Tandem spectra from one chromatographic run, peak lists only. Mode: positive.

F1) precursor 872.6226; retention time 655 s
(233.177 117); (239.126 99); (311.295 101); (325.133 139); (363.164 186); (593.273 192); (724.315 100); (812.629 110); (870.621 232); (872.624 1000)

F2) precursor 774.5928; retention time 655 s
(184.071 287); (203.143 253); (244.110 200); (267.086 478); (268.083 194); (341.013 209); (371.095 200); (511.356 625); (512.354 410); (774.599 1000)

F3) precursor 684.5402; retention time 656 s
(221.046 201); (239.054 1000); (257.070 109); (557.273 108); (565.338 261); (566.344 124); (591.368 148); (619.538 117); (669.408 166); (670.413 201)

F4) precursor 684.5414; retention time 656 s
(195.062 151); (221.047 262); (239.054 1000); (240.060 194); (544.275 110); (557.281 158); (558.277 119); (565.339 226); (566.358 128); (669.403 412)

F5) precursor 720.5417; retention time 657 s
(548.396 128); (564.434 142); (579.359 157); (580.364 132); (608.417 451); (609.421 113); (703.495 116); (705.501 291); (717.447 105); (720.538 1000)

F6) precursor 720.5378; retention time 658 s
(271.106 174); (338.163 151); (418.263 174); (452.299 140); (579.358 128); (608.425 344); (609.414 209); (705.498 501); (706.501 277); (720.538 1000)

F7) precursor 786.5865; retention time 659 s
(184.075 83); (237.082 48); (246.152 143); (280.217 47); (290.138 50); (309.281 111); (363.123 68); (675.455 77); (784.578 114); (786.589 1000)

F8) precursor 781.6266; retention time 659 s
(244.131 277); (246.144 179); (290.139 588); (292.160 133); (308.146 187); (309.281 284); (310.295 137); (316.118 208); (334.132 253); (336.143 1000)

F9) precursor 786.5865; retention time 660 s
(184.073 105); (246.154 52); (277.114 42); (309.283 118); (336.152 94); (369.236 37); (674.456 63); (784.112 44); (784.575 205); (786.588 1000)

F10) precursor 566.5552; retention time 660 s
(282.279 1000); (283.285 311); (296.294 545); (300.294 148); (310.309 546); (311.308 298); (313.318 347); (324.328 343); (325.327 195); (341.356 415)

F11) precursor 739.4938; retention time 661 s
(252.241 70); (309.278 97); (310.276 92); (328.247 52); (391.263 229); (409.270 90); (522.392 86); (651.541 60); (653.532 61); (739.492 1000)

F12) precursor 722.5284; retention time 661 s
(439.199 116); (453.219 190); (579.356 555); (580.361 329); (583.349 116); (608.404 231); (705.499 1000); (706.505 416); (719.462 112); (720.535 241)

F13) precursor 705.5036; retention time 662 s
(327.078 1000); (355.063 352); (359.023 362); (453.222 627); (579.356 902); (580.361 452); (691.487 804); (703.471 488); (703.509 465); (705.507 719)

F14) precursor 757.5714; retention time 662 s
(184.078 45); (233.179 44); (431.246 101); (432.246 52); (515.385 55); (577.514 47); (646.452 58); (697.362 48); (754.562 91); (757.569 1000)

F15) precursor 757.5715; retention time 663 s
(184.073 59); (431.252 66); (597.492 72); (645.443 121); (690.531 65); (712.399 56); (753.551 54); (754.558 70); (754.668 56); (757.569 1000)

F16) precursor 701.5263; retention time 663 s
(191.144 479); (271.111 632); (327.077 358); (355.071 533); (359.028 296); (453.228 287); (557.286 266); (579.355 1000); (683.433 780); (684.428 288)

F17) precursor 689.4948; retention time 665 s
(195.067 106); (223.061 190); (241.070 112); (242.074 60); (465.245 80); (577.369 320); (578.380 117); (579.386 83); (669.419 50); (689.496 1000)

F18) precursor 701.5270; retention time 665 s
(191.143 402); (215.054 210); (271.112 349); (355.077 415); (453.218 412); (557.276 539); (579.362 645); (683.425 1000); (684.422 391); (685.417 243)

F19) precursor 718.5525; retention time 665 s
(191.141 259); (215.043 226); (271.110 1000); (309.088 185); (365.159 167); (366.157 137); (529.337 133); (579.356 463); (703.479 157); (705.501 794)

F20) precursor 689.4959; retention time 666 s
(195.063 47); (223.056 35); (241.067 109); (465.244 63); (565.344 49); (575.507 38); (577.372 166); (578.378 52); (579.368 43); (689.495 1000)

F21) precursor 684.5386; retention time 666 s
(195.065 265); (197.084 243); (211.068 124); (221.045 244); (239.056 1000); (241.071 249); (295.115 189); (327.074 128); (557.287 172); (579.357 136)

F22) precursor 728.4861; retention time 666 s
(251.101 99); (265.060 99); (278.282 112); (371.236 104); (690.695 102); (722.979 145); (725.468 115); (725.505 232); (726.673 106); (728.483 1000)

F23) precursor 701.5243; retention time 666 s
(215.049 461); (279.202 317); (299.059 288); (431.142 315); (557.291 445); (579.353 741); (605.378 279); (683.419 1000); (685.427 338); (701.523 370)

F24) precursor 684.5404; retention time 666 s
(217.934 162); (221.050 529); (239.055 1000); (239.096 157); (240.058 238); (241.069 357); (295.122 203); (386.333 169); (479.230 207); (579.370 179)

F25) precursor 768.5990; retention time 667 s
(195.003 501); (221.151 256); (233.116 258); (350.204 258); (480.330 1000); (481.333 307); (554.394 327); (579.362 282); (580.369 436); (706.514 395)

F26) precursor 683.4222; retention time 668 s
(353.090 335); (384.320 319); (453.219 359); (465.216 344); (557.290 598); (579.356 1000); (580.370 458); (581.356 395); (605.381 355); (683.421 311)

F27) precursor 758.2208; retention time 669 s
(223.063 294); (239.094 461); (299.064 1000); (300.065 240); (341.023 428); (343.015 254); (359.031 443); (360.033 277); (415.037 309); (429.086 492)

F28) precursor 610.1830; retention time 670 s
(221.086 136); (239.094 383); (266.998 137); (281.050 138); (285.010 352); (299.061 420); (355.069 1000); (356.069 292); (357.068 220); (418.994 198)

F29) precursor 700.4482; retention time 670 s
(327.075 112); (431.138 169); (453.216 242); (557.281 245); (558.281 129); (579.360 199); (580.363 185); (605.378 259); (683.422 1000); (684.424 480)

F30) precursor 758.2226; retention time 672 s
(225.044 266); (239.093 296); (281.051 341); (299.062 1000); (300.061 239); (341.019 300); (355.068 311); (359.028 769); (415.037 494); (429.093 256)

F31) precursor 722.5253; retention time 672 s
(327.075 56); (453.222 316); (454.224 127); (455.232 56); (579.361 572); (580.365 236); (581.358 56); (705.499 1000); (706.505 462); (707.506 145)

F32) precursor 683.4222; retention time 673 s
(353.096 265); (453.219 911); (479.234 726); (480.237 305); (557.277 766); (558.276 256); (579.360 1000); (580.375 334); (605.383 828); (606.372 511)

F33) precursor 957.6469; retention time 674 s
(291.214 146); (299.250 185); (300.175 148); (307.265 195); (370.342 133); (472.221 157); (554.001 148); (616.238 140); (857.040 166); (957.656 1000)

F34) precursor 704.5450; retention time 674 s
(286.143 651); (304.153 578); (322.163 1000); (350.163 1000); (434.292 685); (453.216 849); (454.222 532); (579.361 733); (580.366 535); (684.428 498)

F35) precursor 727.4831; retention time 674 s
(309.286 41); (333.328 35); (454.222 35); (580.353 41); (581.360 39); (706.502 109); (707.501 51); (710.504 28); (725.461 40); (727.485 1000)

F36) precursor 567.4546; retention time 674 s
(175.016 1000); (231.082 336); (231.214 113); (249.100 100); (282.278 148); (310.310 105); (326.305 108); (328.338 122); (400.214 142); (564.487 139)

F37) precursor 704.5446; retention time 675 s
(286.143 682); (304.154 1000); (322.165 835); (350.161 694); (434.287 679); (453.222 522); (462.283 626); (579.359 677); (580.362 457); (684.422 327)

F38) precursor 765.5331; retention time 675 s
(217.192 274); (361.031 238); (382.325 179); (579.355 1000); (580.348 246); (583.377 179); (638.343 230); (705.503 673); (706.506 845); (708.486 242)

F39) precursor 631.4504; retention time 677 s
(283.255 79); (309.235 99); (405.204 142); (473.336 94); (474.223 84); (519.326 87); (563.467 164); (564.477 161); (629.449 1000); (631.452 166)

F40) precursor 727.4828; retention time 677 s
(309.278 10); (452.190 10); (454.233 13); (580.365 39); (581.364 30); (706.508 59); (707.502 46); (725.469 14); (725.504 16); (727.482 1000)

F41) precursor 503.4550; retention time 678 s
(201.015 94); (223.147 1000); (239.103 94); (303.305 72); (369.339 72); (377.101 78); (403.224 96); (500.280 76); (500.457 86); (501.410 110)

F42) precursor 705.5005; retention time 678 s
(245.116 106); (286.143 151); (322.160 124); (327.079 268); (350.159 102); (453.218 654); (454.222 139); (579.359 1000); (580.361 265); (705.505 683)

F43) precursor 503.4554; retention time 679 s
(191.088 202); (191.181 161); (223.146 1000); (235.245 106); (358.194 106); (368.245 105); (484.047 108); (500.522 128); (501.396 225); (501.432 115)

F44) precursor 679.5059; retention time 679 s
(189.166 85); (440.205 90); (495.264 792); (496.265 206); (551.330 973); (552.331 299); (607.393 1000); (608.394 339); (663.457 148); (664.458 103)

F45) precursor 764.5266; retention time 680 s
(299.254 316); (362.193 152); (453.219 182); (579.365 509); (580.356 242); (635.340 265); (664.331 177); (705.504 1000); (706.507 570); (727.481 177)

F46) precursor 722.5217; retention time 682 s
(495.265 642); (496.271 228); (551.328 1000); (552.332 385); (579.360 235); (607.392 803); (608.396 472); (663.457 274); (685.437 710); (705.500 275)

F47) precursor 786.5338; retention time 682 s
(495.268 554); (495.314 94); (496.264 333); (551.332 1000); (552.330 558); (607.397 921); (608.385 396); (663.455 267); (664.453 323); (727.481 95)

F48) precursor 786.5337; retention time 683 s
(495.260 724); (496.273 197); (551.329 948); (552.330 956); (607.395 1000); (608.398 834); (663.452 185); (664.454 322); (727.476 230); (783.011 149)

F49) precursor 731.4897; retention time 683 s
(551.331 238); (607.399 245); (647.420 376); (648.431 221); (686.443 558); (687.445 506); (720.391 204); (727.484 513); (728.485 1000); (729.484 635)

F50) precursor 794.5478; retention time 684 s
(495.263 363); (496.262 115); (551.324 516); (552.339 158); (607.393 1000); (608.391 172); (663.301 96); (663.457 354); (664.455 217); (686.449 95)

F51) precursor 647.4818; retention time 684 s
(183.078 305); (187.079 482); (195.081 174); (225.093 1000); (226.096 190); (227.105 497); (251.108 325); (265.123 217); (307.172 174); (319.170 260)

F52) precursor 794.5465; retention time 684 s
(495.267 521); (496.276 140); (551.338 375); (552.331 131); (606.433 111); (607.392 1000); (608.390 443); (663.448 527); (664.450 156); (665.461 112)

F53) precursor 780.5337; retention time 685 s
(235.059 213); (495.260 810); (496.272 367); (551.327 1000); (552.327 431); (607.391 958); (608.052 211); (608.401 303); (663.445 243); (664.447 373)

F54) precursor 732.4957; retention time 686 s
(345.892 75); (465.232 81); (495.255 91); (551.325 245); (664.450 100); (687.446 104); (688.439 80); (728.483 579); (729.489 1000); (730.492 218)

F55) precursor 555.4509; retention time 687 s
(268.138 181); (288.007 236); (355.062 263); (392.303 245); (401.278 345); (415.303 229); (451.534 181); (513.410 199); (552.577 185); (555.453 1000)

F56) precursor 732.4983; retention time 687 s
(215.048 89); (271.102 115); (298.290 77); (307.263 152); (607.388 204); (669.646 72); (728.483 620); (728.890 81); (729.485 1000); (730.490 295)

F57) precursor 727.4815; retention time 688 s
(455.223 12); (579.368 13); (580.357 13); (581.364 10); (685.433 70); (686.446 29); (687.440 10); (706.503 33); (707.504 34); (727.484 1000)

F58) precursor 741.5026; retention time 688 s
(199.066 95); (242.142 65); (257.236 104); (319.324 115); (331.342 85); (337.243 102); (475.371 66); (687.425 84); (738.505 64); (741.508 1000)

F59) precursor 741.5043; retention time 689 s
(189.167 83); (259.235 83); (263.129 67); (309.141 65); (437.017 87); (455.212 65); (483.371 66); (551.333 83); (575.547 73); (741.507 1000)

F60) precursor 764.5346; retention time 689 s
(309.293 128); (453.219 276); (579.362 487); (580.360 185); (664.334 99); (705.502 1000); (706.500 488); (708.518 105); (727.464 199); (761.530 117)

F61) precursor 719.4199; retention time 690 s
(327.079 117); (453.218 143); (495.253 35); (579.361 554); (580.365 105); (607.398 58); (705.500 1000); (706.498 295); (717.681 34); (719.414 180)

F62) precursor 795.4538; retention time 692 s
(300.055 103); (312.134 121); (551.344 113); (612.537 214); (632.905 113); (705.495 170); (727.482 125); (728.501 104); (793.470 218); (795.452 1000)

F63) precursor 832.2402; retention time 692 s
(225.047 192); (239.096 357); (281.050 246); (285.009 137); (299.061 610); (355.069 1000); (356.071 291); (357.068 154); (359.030 397); (415.039 225)

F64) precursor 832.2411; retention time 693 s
(225.044 146); (239.096 289); (299.061 521); (300.059 212); (355.071 1000); (356.068 313); (357.070 168); (359.028 226); (415.035 339); (429.087 154)

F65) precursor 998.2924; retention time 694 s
(285.008 208); (299.064 371); (355.069 1000); (356.071 526); (357.068 173); (359.031 490); (371.102 475); (372.098 178); (429.090 574); (430.087 274)

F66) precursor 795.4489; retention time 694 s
(195.049 150); (268.999 125); (284.224 147); (670.413 139); (705.496 364); (710.389 153); (727.486 485); (766.955 144); (770.456 156); (795.447 1000)

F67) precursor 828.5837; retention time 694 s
(221.080 158); (225.035 143); (239.095 225); (281.055 152); (299.061 499); (341.017 156); (355.067 1000); (356.085 175); (359.031 475); (415.041 199)

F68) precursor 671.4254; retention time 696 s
(182.106 103); (249.140 129); (307.157 104); (503.281 114); (525.308 127); (537.017 115); (615.580 578); (616.573 175); (616.599 151); (671.417 1000)

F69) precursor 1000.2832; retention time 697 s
(223.065 258); (281.053 185); (299.063 175); (309.279 179); (355.068 1000); (356.071 343); (357.067 174); (359.032 277); (360.036 244); (371.098 281)

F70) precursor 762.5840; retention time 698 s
(251.043 173); (326.213 167); (427.272 349); (449.343 160); (579.358 687); (664.368 166); (705.499 1000); (706.518 429); (760.578 216); (762.594 454)

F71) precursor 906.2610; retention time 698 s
(221.086 253); (239.095 490); (299.063 674); (341.021 342); (355.072 739); (356.070 245); (359.026 685); (429.089 1000); (430.091 350); (431.088 360)

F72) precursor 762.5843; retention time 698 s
(437.294 113); (453.232 264); (466.287 105); (579.364 465); (580.363 102); (606.482 99); (650.463 171); (705.505 1000); (706.508 373); (762.583 335)

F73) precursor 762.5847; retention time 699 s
(226.142 203); (289.110 163); (313.197 158); (453.223 237); (495.367 160); (579.358 613); (705.497 1000); (706.500 229); (707.515 175); (758.578 177)

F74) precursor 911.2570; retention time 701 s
(225.042 485); (239.095 347); (299.066 606); (300.060 477); (355.071 715); (356.071 1000); (357.064 539); (359.023 778); (362.030 312); (431.093 558)

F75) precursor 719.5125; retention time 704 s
(327.080 113); (453.215 245); (454.226 178); (579.357 730); (580.387 166); (593.369 104); (705.501 1000); (706.503 708); (717.488 290); (719.502 216)

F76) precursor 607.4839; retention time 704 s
(215.046 1000); (217.057 141); (235.150 146); (271.109 666); (272.113 170); (330.202 121); (401.149 139); (439.440 137); (566.433 147); (605.515 114)

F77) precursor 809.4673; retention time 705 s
(356.217 124); (471.270 107); (507.360 120); (531.688 225); (745.650 105); (794.461 102); (806.617 117); (807.609 164); (807.648 105); (809.471 1000)

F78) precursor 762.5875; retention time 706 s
(361.035 131); (520.325 112); (579.371 114); (606.468 127); (650.464 330); (651.461 213); (705.494 220); (710.470 129); (760.578 120); (762.593 1000)

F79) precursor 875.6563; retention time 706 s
(213.110 77); (308.262 77); (309.278 120); (310.278 72); (577.503 62); (601.280 112); (815.689 70); (845.106 72); (873.576 72); (875.651 1000)

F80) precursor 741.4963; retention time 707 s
(189.020 34); (191.144 36); (297.254 33); (334.223 51); (341.190 51); (349.272 37); (367.148 34); (531.339 34); (721.509 36); (741.494 1000)

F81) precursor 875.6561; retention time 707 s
(299.128 73); (307.268 206); (308.261 76); (309.278 86); (310.286 60); (333.273 83); (871.634 61); (872.221 59); (873.636 66); (875.660 1000)

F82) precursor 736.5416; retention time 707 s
(181.085 132); (477.340 134); (575.517 266); (579.349 349); (580.370 149); (593.373 472); (594.380 288); (719.511 1000); (720.521 369); (721.519 160)

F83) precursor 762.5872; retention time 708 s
(432.317 90); (492.324 96); (494.351 97); (538.336 110); (579.361 138); (604.473 114); (650.462 206); (651.470 136); (705.500 92); (762.584 1000)

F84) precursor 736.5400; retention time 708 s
(516.330 102); (574.408 117); (575.492 218); (593.374 458); (598.481 142); (719.520 1000); (720.516 610); (721.505 271); (721.576 107); (721.644 102)

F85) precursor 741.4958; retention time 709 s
(167.991 34); (280.255 32); (363.354 33); (575.514 43); (673.447 33); (685.444 36); (720.512 64); (737.667 38); (739.483 62); (741.498 1000)

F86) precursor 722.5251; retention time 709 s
(453.221 220); (454.224 185); (579.356 720); (580.367 241); (593.371 258); (603.490 287); (705.503 1000); (706.502 529); (720.534 199); (722.526 155)

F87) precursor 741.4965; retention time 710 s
(249.204 39); (419.173 32); (506.334 28); (581.347 38); (650.400 26); (685.439 51); (720.517 74); (721.511 43); (739.493 35); (741.495 1000)

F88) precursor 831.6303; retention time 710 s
(205.075 75); (285.099 115); (301.055 82); (309.278 100); (355.073 109); (705.513 77); (721.472 71); (732.540 70); (800.534 72); (831.628 1000)

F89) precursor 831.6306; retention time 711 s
(239.097 38); (267.087 114); (285.098 99); (286.094 51); (309.272 43); (310.281 33); (355.068 40); (356.064 43); (829.666 37); (831.630 1000)

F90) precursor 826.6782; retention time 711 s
(251.200 85); (267.087 145); (279.077 100); (285.097 79); (291.266 88); (307.265 1000); (308.262 268); (309.277 691); (310.284 288); (505.475 79)

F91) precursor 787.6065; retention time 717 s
(175.146 26); (209.082 39); (310.283 32); (554.302 31); (661.613 25); (709.442 32); (729.464 26); (783.873 28); (785.590 43); (787.602 1000)

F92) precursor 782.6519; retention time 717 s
(183.091 132); (291.270 92); (307.267 1000); (309.279 938); (310.278 113); (430.089 119); (438.281 98); (498.834 105); (720.514 102); (742.537 137)

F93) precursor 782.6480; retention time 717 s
(223.072 87); (307.267 486); (309.279 1000); (310.278 247); (344.010 98); (356.063 87); (579.331 94); (720.527 103); (741.508 191); (774.306 99)

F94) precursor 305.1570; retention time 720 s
(212.235 40); (212.883 51); (216.894 49); (221.167 18); (234.895 66); (236.093 40); (303.139 16); (303.187 53); (303.266 102); (305.157 1000)

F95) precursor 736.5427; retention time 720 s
(245.091 75); (467.230 75); (575.507 77); (579.361 186); (580.353 103); (593.377 310); (594.376 155); (719.516 1000); (720.519 440); (721.518 86)

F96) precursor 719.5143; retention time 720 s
(327.079 545); (579.351 646); (580.371 250); (591.496 1000); (593.375 947); (593.499 358); (716.606 235); (717.479 536); (717.548 502); (719.516 731)

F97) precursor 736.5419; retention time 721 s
(453.219 98); (467.243 118); (571.378 71); (579.360 409); (580.363 192); (593.377 398); (594.385 214); (719.515 1000); (720.524 562); (721.516 70)

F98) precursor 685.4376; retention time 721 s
(239.093 331); (261.217 107); (308.286 99); (359.033 268); (359.181 117); (416.314 99); (523.476 143); (628.563 99); (669.444 107); (685.438 1000)

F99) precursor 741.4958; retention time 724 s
(239.053 42); (307.256 18); (309.278 28); (575.513 17); (580.363 27); (720.522 25); (721.529 27); (739.431 28); (739.542 24); (741.497 1000)

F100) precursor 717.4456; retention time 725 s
(195.001 339); (453.234 216); (461.215 145); (575.498 103); (580.379 109); (591.493 244); (593.372 294); (599.507 157); (603.534 186); (717.442 1000)

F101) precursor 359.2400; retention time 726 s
(190.905 713); (223.119 644); (253.193 1000); (273.091 604); (275.132 752); (287.146 782); (316.920 703); (344.177 683); (357.268 594)

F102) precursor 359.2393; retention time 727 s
(203.908 139); (251.170 111); (253.191 108); (258.173 141); (260.197 106); (263.122 71); (357.234 116); (357.306 95); (359.239 1000)

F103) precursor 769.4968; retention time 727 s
(184.072 387); (195.002 1000); (226.950 363); (322.967 140); (490.813 162); (597.481 295); (599.495 144); (766.454 206); (767.482 458); (769.507 186)

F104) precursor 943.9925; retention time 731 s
(282.276 382); (340.367 173); (606.200 171); (647.610 243); (664.623 462); (665.619 251); (682.638 1000); (683.639 796); (684.645 426); (922.943 196)

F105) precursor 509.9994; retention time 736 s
(214.912 1000); (263.058 803); (272.956 849); (306.803 763); (344.941 744); (355.246 763); (368.416 737); (399.229 730); (442.489 928); (480.512 796)

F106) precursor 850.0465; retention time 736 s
(268.950 202); (299.255 200); (378.951 206); (571.318 202); (589.702 242); (656.396 196); (691.188 206); (722.497 234); (808.000 1000); (809.002 292)

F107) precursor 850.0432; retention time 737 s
(195.995 96); (214.917 205); (264.869 96); (577.499 97); (577.542 97); (653.107 99); (742.690 125); (765.570 106); (807.995 1000); (808.998 234)

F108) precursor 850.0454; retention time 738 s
(200.899 99); (249.992 96); (250.939 130); (456.996 107); (633.591 113); (675.969 100); (701.954 99); (780.598 112); (807.997 1000); (809.000 315)

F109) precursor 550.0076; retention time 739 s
(225.214 847); (386.472 895); (395.476 1000); (451.237 742); (488.275 791); (490.141 919); (493.024 887); (512.080 726); (528.275 709); (541.971 709)

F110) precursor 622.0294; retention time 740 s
(261.939 93); (276.790 134); (359.005 97); (405.756 102); (469.741 117); (474.782 99); (477.970 114); (510.764 133); (540.012 279); (622.037 1000)

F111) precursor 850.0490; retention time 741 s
(452.759 107); (606.191 105); (689.211 97); (693.760 105); (696.588 106); (760.048 134); (808.005 1000); (808.097 116); (809.003 317); (837.369 117)

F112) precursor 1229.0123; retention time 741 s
(230.915 141); (247.862 147); (291.922 180); (300.834 139); (563.698 134); (922.008 306); (966.219 170); (1008.708 169); (1040.553 177); (1229.018 1000)

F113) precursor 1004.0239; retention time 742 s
(501.097 99); (632.894 88); (772.985 81); (808.464 81); (841.079 96); (922.024 138); (943.995 1000); (945.014 99); (945.916 91); (983.917 90)

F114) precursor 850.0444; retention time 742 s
(216.953 60); (250.939 70); (465.402 56); (635.904 120); (679.414 100); (684.423 75); (750.094 63); (808.004 1000); (808.105 78); (808.997 212)

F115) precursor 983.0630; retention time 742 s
(220.878 110); (243.915 102); (581.828 93); (805.703 103); (822.684 108); (922.012 1000); (922.221 86); (923.020 424); (924.017 118); (943.966 83)

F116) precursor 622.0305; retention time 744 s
(284.998 101); (405.782 115); (450.839 109); (473.684 90); (486.171 143); (503.358 102); (515.300 104); (539.994 123); (552.713 110); (622.029 1000)

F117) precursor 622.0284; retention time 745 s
(290.923 90); (311.958 93); (390.973 95); (434.316 109); (456.004 90); (475.466 106); (477.990 97); (480.671 116); (482.688 99); (622.030 1000)

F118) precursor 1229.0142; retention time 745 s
(575.490 200); (705.763 225); (806.305 149); (869.887 205); (922.026 147); (970.292 157); (972.504 153); (977.996 141); (1008.652 138); (1229.018 1000)

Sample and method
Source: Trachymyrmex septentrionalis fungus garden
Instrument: maXis
Sample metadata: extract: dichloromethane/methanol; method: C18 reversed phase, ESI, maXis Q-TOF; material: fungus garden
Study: NSF T septentrionalis Fungus Gardens Extracts 01
